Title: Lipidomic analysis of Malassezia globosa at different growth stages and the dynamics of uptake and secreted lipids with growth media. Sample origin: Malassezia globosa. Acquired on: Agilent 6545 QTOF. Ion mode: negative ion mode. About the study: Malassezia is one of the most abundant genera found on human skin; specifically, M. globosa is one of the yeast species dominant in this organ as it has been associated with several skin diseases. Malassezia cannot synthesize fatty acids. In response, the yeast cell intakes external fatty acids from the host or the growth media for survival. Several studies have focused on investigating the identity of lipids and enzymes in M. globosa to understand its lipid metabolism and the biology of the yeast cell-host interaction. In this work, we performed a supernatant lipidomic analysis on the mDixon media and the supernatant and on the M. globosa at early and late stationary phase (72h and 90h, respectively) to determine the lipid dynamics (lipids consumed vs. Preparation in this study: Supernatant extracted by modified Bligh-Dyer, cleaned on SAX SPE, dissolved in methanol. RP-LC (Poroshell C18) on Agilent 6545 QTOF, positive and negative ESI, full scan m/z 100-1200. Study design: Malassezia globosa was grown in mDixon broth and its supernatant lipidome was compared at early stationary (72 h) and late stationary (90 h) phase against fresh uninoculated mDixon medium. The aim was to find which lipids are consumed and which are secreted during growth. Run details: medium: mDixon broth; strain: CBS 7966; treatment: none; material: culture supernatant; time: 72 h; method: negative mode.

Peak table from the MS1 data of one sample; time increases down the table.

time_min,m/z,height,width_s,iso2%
4.77,175.022,1.3e3,9,-
4.77,327.275,1.3e3,4,-
4.78,249.021,1.3e3,16,-
4.78,264.966,1.1e3,3,-
4.78,104.997,9.5e2,3,-
4.84,247.025,1.1e3,22,-
4.86,129.021,1.2e3,2,-
4.87,147.009,1.0e3,5,-
4.88,175.003,1.6e3,12,-
4.88,221.024,1.1e3,6,-
4.88,105.018,1.1e3,5,-
4.91,219.029,1.2e3,11,-
4.92,155.874,1.1e3,4,-
4.93,182.989,1.2e3,7,-
4.93,119.025,1.2e3,1,-
4.94,113.003,1.1e3,6,-
4.96,838.585,1.3e3,3,-
4.98,352.287,2.4e3,5,-
4.99,107.025,1.3e3,2,-
4.99,121.041,1.3e3,4,-
4.99,202.037,9.5e2,2,-
5.00,225.795,1.0e3,3,-
5.01,414.303,1.5e3,3,-
5.05,246.027,1.1e3,8,-
5.07,174.828,1.7e3,13,-
5.07,129.021,1.2e3,5,-
5.08,264.966,1.0e3,5,-
5.11,174.024,1.1e3,5,-
5.12,167.836,1.6e3,13,-
5.13,103.001,9.4e2,3,-
5.14,284.269,1.1e3,4,-
5.15,339.202,2.0e3,6,-
5.17,286.247,9.8e2,4,-
5.17,174.007,1.7e3,4,-
5.17,232.013,1.2e3,3,-
5.18,225.796,1.2e3,5,-
5.20,177.017,1.3e3,10,-
5.21,107.025,1.6e3,5,-
5.22,147.009,1.0e3,4,-
5.23,127.897,9.3e2,7,-
